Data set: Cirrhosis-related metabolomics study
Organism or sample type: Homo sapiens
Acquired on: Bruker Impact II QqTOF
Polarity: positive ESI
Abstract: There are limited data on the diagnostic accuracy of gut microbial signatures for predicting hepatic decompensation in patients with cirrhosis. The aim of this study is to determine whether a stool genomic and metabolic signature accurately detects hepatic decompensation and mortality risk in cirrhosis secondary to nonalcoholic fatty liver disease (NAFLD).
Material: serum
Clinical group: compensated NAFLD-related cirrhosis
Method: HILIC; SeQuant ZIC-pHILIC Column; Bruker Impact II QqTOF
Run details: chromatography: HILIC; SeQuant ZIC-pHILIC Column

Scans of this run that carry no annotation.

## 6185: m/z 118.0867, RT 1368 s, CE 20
# m/z,norm. int.
118.0851,100
72.0810,49

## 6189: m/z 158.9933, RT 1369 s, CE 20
# m/z,norm. int.
98.9750,100

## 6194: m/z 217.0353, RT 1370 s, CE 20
# m/z,norm. int.
116.9851,34
98.9753,100

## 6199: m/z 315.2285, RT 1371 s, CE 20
# m/z,norm. int.
315.2307,100
193.1222,74

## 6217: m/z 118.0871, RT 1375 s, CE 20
# m/z,norm. int.
118.0853,100

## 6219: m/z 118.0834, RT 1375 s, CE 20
# m/z,norm. int.
118.0860,100

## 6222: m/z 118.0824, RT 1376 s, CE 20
# m/z,norm. int.
118.0859,100

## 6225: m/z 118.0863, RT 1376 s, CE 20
# m/z,norm. int.
118.0863,100

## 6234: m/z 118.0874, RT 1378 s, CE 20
# m/z,norm. int.
118.0862,100

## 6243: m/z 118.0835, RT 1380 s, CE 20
# m/z,norm. int.
118.0854,100

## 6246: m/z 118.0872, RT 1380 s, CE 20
# m/z,norm. int.
118.0863,100
72.0813,49

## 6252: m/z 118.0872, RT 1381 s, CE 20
# m/z,norm. int.
118.0854,100

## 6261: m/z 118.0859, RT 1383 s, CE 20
# m/z,norm. int.
118.0864,100

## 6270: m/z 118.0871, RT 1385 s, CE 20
# m/z,norm. int.
118.0866,100

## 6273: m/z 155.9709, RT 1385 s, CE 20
# m/z,norm. int.
98.9747,100

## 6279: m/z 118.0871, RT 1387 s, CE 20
# m/z,norm. int.
118.0855,100

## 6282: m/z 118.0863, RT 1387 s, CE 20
# m/z,norm. int.
118.0856,100

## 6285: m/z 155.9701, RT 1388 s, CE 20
# m/z,norm. int.
98.9747,100

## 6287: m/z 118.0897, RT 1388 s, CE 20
# m/z,norm. int.
118.0860,100

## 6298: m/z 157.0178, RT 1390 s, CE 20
# m/z,norm. int.
98.9757,100

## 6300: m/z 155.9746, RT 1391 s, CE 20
# m/z,norm. int.
98.9756,100

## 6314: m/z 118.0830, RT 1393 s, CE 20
# m/z,norm. int.
118.0863,100

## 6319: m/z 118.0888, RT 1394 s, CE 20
# m/z,norm. int.
118.0857,100

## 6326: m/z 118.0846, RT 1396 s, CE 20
# m/z,norm. int.
118.0863,100

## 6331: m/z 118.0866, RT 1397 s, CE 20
# m/z,norm. int.
118.0856,100

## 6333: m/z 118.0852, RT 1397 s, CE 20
# m/z,norm. int.
118.0859,100

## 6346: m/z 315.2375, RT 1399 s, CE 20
# m/z,norm. int.
315.2317,100

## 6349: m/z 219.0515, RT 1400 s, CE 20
# m/z,norm. int.
116.9860,74
98.9751,100

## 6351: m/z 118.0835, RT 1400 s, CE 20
# m/z,norm. int.
118.0859,100

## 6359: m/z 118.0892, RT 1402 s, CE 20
# m/z,norm. int.
118.0862,100

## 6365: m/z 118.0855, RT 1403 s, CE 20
# m/z,norm. int.
118.0863,100

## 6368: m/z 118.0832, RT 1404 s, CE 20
# m/z,norm. int.
118.0870,100

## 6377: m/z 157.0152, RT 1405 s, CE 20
# m/z,norm. int.
98.9754,100

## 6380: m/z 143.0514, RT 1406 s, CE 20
# m/z,norm. int.
83.0217,100

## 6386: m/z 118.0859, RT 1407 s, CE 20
# m/z,norm. int.
118.0860,100

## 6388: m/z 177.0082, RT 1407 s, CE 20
# m/z,norm. int.
118.0871,100

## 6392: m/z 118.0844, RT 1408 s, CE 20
# m/z,norm. int.
118.0867,100

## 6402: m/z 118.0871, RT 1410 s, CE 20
# m/z,norm. int.
118.0864,100

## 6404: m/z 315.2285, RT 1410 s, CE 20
# m/z,norm. int.
315.2333,100

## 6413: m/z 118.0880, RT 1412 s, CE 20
# m/z,norm. int.
118.0856,100

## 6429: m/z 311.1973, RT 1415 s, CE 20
# m/z,norm. int.
311.2003,100

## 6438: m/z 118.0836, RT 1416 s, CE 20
# m/z,norm. int.
118.0858,100

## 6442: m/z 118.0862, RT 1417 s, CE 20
# m/z,norm. int.
118.0861,100

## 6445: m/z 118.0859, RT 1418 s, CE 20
# m/z,norm. int.
118.0856,100

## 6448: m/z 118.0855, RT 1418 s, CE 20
# m/z,norm. int.
118.0864,100

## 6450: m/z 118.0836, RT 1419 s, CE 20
# m/z,norm. int.
118.0863,100

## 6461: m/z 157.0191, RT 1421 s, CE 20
# m/z,norm. int.
98.9750,100

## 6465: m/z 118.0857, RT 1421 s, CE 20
# m/z,norm. int.
118.0866,100

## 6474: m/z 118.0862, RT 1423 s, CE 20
# m/z,norm. int.
118.0860,100

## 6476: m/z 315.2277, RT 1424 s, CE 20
# m/z,norm. int.
315.2332,100

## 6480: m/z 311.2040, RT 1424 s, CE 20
# m/z,norm. int.
311.1992,100

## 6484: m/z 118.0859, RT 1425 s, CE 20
# m/z,norm. int.
118.0865,100

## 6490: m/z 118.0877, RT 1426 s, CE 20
# m/z,norm. int.
118.0862,100
72.0806,55

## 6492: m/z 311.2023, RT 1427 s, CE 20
# m/z,norm. int.
311.1971,100

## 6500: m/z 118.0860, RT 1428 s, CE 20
# m/z,norm. int.
118.0862,100

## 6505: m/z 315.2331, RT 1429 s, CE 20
# m/z,norm. int.
315.2317,100

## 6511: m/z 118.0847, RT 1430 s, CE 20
# m/z,norm. int.
118.0865,100

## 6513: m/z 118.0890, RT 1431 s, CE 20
# m/z,norm. int.
118.0858,100

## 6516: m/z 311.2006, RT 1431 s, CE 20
# m/z,norm. int.
311.2006,100

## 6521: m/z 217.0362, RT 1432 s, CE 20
# m/z,norm. int.
116.9865,38
98.9754,100
